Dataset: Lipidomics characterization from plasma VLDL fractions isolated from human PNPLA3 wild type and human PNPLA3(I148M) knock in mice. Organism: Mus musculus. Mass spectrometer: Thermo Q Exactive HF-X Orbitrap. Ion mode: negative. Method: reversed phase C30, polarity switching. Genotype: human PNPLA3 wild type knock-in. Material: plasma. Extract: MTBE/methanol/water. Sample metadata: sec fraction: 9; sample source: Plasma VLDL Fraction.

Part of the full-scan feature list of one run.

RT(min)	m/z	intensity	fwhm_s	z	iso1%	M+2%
18.25	496.790	2.0e5	4	-	-	-
18.25	356.902	7.0e4	12	-	-	-
18.25	396.892	6.8e4	14	-	-	-
18.27	602.854	1.0e5	11	-	-	-
18.27	425.400	9.8e4	9	-	-	-
18.27	249.214	8.5e4	15	-	-	-
18.27	467.948	7.9e4	21	-	-	-
18.28	218.078	1.1e5	49	-	-	-
18.30	306.919	1.0e5	36	-	-	-
18.30	317.966	1.0e5	25	-	-	-
18.30	209.927	5.4e4	14	-	-	-
18.31	758.943	8.3e4	14	-	-	-
18.31	262.124	7.7e4	8	-	-	-
18.31	586.838	6.3e4	9	-	-	-
18.33	540.509	1.2e5	46	-	-	-
18.33	793.630	7.3e4	11	-	-	-
18.34	273.121	9.1e4	11	-	-	-
18.34	439.889	7.2e4	30	-	-	-
18.34	472.936	6.7e4	18	-	-	-
18.34	244.107	5.7e4	10	-	-	-
18.34	579.573	5.7e4	7	-	-	-
18.36	249.010	1.8e5	18	-	-	-
18.36	756.946	1.4e5	25	-	-	-
18.36	249.117	9.4e4	9	-	-	-
18.36	468.451	8.8e4	25	-	-	-
18.36	471.944	8.7e4	16	-	-	-
18.36	239.903	7.8e4	26	-	-	-
18.36	399.960	6.7e4	17	-	-	-
18.37	249.120	8.8e4	11	-	-	-
18.37	344.091	7.6e4	11	-	-	-
18.37	743.596	6.7e4	12	-	-	-
18.38	253.089	6.2e4	9	-	-	-
18.40	536.864	1.2e5	75	-	-	-
18.41	224.940	1.6e5	18	-	-	-
18.41	266.911	9.0e4	15	-	-	-
18.41	553.502	7.8e4	22	-	-	-
18.41	262.990	7.6e4	9	-	-	-
18.41	227.115	4.9e4	7	-	-	-
18.43	317.966	9.9e4	13	-	-	-
18.43	597.546	8.1e4	15	-	-	-
18.43	582.909	7.2e4	10	-	-	-
18.44	241.095	7.1e4	10	-	-	-
18.44	301.526	6.8e4	14	-	-	-
18.44	323.036	6.0e4	9	-	-	-
18.46	248.937	1.4e5	4	-	-	-
18.46	467.948	8.4e4	6	-	-	-
18.46	235.919	7.3e4	9	-	-	-
18.46	610.844	7.2e4	8	-	-	-
18.47	1079.860	1.8e5	5	1	65	-
18.47	991.904	1.0e5	7	-	-	-
18.47	667.624	1.0e5	39	-	-	-
18.47	713.621	8.6e4	10	-	-	-
18.47	225.897	7.5e4	7	-	-	-
18.47	428.102	6.7e4	25	-	-	-
18.47	590.898	6.6e4	10	-	-	-
18.47	300.976	5.4e4	10	-	-	-
18.49	496.483	1.3e5	45	-	-	-
18.49	1001.842	1.1e5	5	-	-	-
18.49	482.958	8.5e4	18	-	-	-
18.50	264.934	8.9e4	33	-	-	-
18.50	304.915	8.5e4	8	-	-	-
18.50	230.098	7.7e4	31	-	-	-
18.52	538.529	8.8e4	8	-	-	-
18.52	411.385	8.4e4	12	-	-	-
18.52	550.945	7.5e4	14	-	-	-
18.52	247.094	5.8e4	12	-	-	-
18.52	204.940	5.0e4	11	-	-	-
18.53	342.053	7.7e4	19	-	-	-
18.56	623.599	8.7e4	27	-	-	-
18.56	500.907	8.3e4	19	-	-	-
18.57	514.894	8.2e4	24	-	-	-
18.57	372.127	6.7e4	24	-	-	-
18.57	375.164	6.5e4	15	-	-	-
18.59	457.389	7.5e4	13	-	-	-
18.59	244.107	6.7e4	4	-	-	-
18.60	241.095	9.6e4	40	-	-	-
18.60	285.909	8.2e4	15	-	-	-
18.60	471.943	8.2e4	12	-	-	-
18.62	690.956	1.2e5	17	-	-	-
18.62	238.932	9.0e4	25	-	-	-
18.63	798.607	1.3e5	5	-	-	-
18.63	208.073	9.2e4	62	-	-	-
18.63	399.960	8.4e4	8	-	-	-
18.63	371.169	8.1e4	5	-	-	-
18.63	349.875	6.8e4	6	-	-	-
18.66	231.110	1.1e5	46	-	-	-
18.66	793.630	9.8e4	30	-	-	-
18.66	497.459	8.4e4	20	-	-	-
18.66	610.843	7.2e4	7	-	-	-
18.66	386.130	6.9e4	7	-	-	-
18.68	514.455	6.4e4	7	-	-	-
18.69	247.795	8.0e4	22	-	-	-
18.69	304.914	7.9e4	9	-	-	-
18.69	593.589	7.1e4	13	-	-	-
18.71	287.070	1.2e5	47	-	-	-
18.71	568.893	1.0e5	63	-	-	-
18.71	315.082	8.6e4	22	-	-	-
18.71	482.958	6.1e4	6	-	-	-
18.74	582.883	6.1e4	9	-	-	-
18.75	225.897	1.2e5	4	-	-	-
18.75	317.966	1.1e5	11	-	-	-
18.75	262.990	8.2e4	19	-	-	-
18.76	230.041	9.6e4	123	-	-	-
18.76	399.960	7.8e4	6	-	-	-
18.76	374.907	7.0e4	15	-	-	-
18.76	246.978	5.5e4	8	-	-	-
18.78	756.946	1.0e5	25	-	-	-
18.78	553.502	9.6e4	25	-	-	-
18.78	349.875	6.5e4	14	-	-	-
18.79	695.656	9.9e4	11	-	-	-
18.79	743.596	8.9e4	21	-	-	-
18.79	471.943	8.6e4	16	-	-	-
18.79	550.945	8.2e4	8	-	-	-
18.79	652.829	6.6e4	6	-	-	-
18.79	294.179	6.5e4	4	-	-	-
18.79	500.906	6.4e4	7	-	-	-
18.81	243.060	1.1e5	145	-	-	-
18.81	232.932	1.1e5	30	-	-	-
18.82	259.936	1.0e5	25	-	-	-
18.82	428.102	6.1e4	9	-	-	-
18.84	550.880	1.1e5	58	-	-	-
18.84	245.989	9.5e4	19	-	-	-
18.84	250.964	7.3e4	6	-	-	-
18.84	365.135	6.1e4	8	-	-	-
18.85	278.111	1.0e5	29	-	-	-
18.85	414.125	1.0e5	79	-	-	-
18.85	231.049	7.3e4	21	-	-	-
18.85	552.545	6.2e4	11	-	-	-
18.87	266.910	1.1e5	27	-	-	-
18.87	258.121	6.8e4	15	-	-	-
18.88	236.930	1.4e5	127	-	-	-
18.88	325.185	1.1e5	77	-	-	-
18.88	236.106	8.6e4	27	-	-	-
18.88	253.089	8.2e4	10	-	-	-
18.88	723.687	6.1e4	8	-	-	-
18.90	249.214	1.1e5	50	-	-	-
18.90	624.860	1.0e5	15	-	-	-
18.90	497.459	5.9e4	5	-	-	-
18.91	536.930	1.1e5	61	-	-	-
18.91	581.533	9.9e4	11	-	-	-
18.91	311.048	6.5e4	7	-	-	-
18.91	225.897	5.9e4	6	-	-	-
18.93	224.943	1.7e5	41	-	-	-
18.93	238.008	8.9e4	11	-	-	-
18.96	399.960	1.1e5	42	-	-	-
18.96	292.091	8.4e4	29	-	-	-
18.96	482.467	8.2e4	4	-	-	-
18.96	244.107	8.2e4	20	-	-	-
18.96	439.889	6.9e4	9	-	-	-
18.96	212.988	5.9e4	7	-	-	-
18.97	301.525	7.8e4	16	-	-	-
18.98	300.976	8.6e4	7	-	-	-
18.98	576.883	6.8e4	14	-	-	-
19.00	651.631	8.7e4	10	-	-	-
19.00	247.795	7.5e4	25	-	-	-
19.00	472.936	7.1e4	14	-	-	-
19.00	384.084	5.6e4	6	-	-	-
19.01	216.118	1.1e5	25	-	-	-
19.01	731.623	1.0e5	71	-	-	-
19.01	656.823	1.0e5	38	-	-	-
19.01	736.586	9.3e4	9	-	-	-
19.01	723.688	8.7e4	11	-	-	-
19.01	482.958	8.1e4	17	-	-	-
19.01	656.886	7.5e4	9	-	-	-
19.03	552.943	1.0e5	6	-	-	-
19.03	467.949	8.0e4	10	-	-	-
19.03	245.989	7.8e4	21	-	-	-
19.03	758.943	7.7e4	18	-	-	-
19.04	231.049	1.1e5	4	-	-	-
19.04	294.179	8.0e4	10	-	-	-
19.04	269.140	5.8e4	10	-	-	-
19.06	278.111	9.3e4	17	-	-	-
19.06	204.970	6.0e4	6	-	-	-
19.07	337.906	1.0e5	44	-	-	-
19.07	386.130	8.1e4	18	-	-	-
19.07	225.897	7.8e4	13	-	-	-
19.07	529.473	6.4e4	8	-	-	-
19.09	264.934	1.1e5	25	-	-	-
19.09	375.164	7.7e4	18	-	-	-
19.09	246.978	7.3e4	6	-	-	-
19.10	250.964	9.1e4	21	-	-	-
19.10	602.853	7.2e4	8	-	-	-
19.10	365.135	6.7e4	11	-	-	-
19.12	250.160	8.9e4	13	-	-	-
19.12	331.113	6.6e4	8	-	-	-
19.12	208.049	6.0e4	5	-	-	-
19.13	484.955	9.0e4	18	-	-	-
19.13	468.451	7.0e4	9	-	-	-
19.15	229.108	8.3e4	11	-	-	-
19.15	262.990	7.7e4	6	-	-	-
19.15	344.091	7.3e4	6	-	-	-
19.16	238.932	9.5e4	19	-	-	-
19.16	238.008	9.0e4	4	-	-	-
19.17	266.910	8.6e4	15	-	-	-
19.17	374.907	7.8e4	15	-	-	-
19.19	202.918	1.2e5	41	-	-	-
19.19	317.966	9.9e4	18	-	-	-
19.19	514.455	8.2e4	11	-	-	-
19.19	244.107	7.1e4	8	-	-	-
19.20	203.021	9.6e4	50	-	-	-
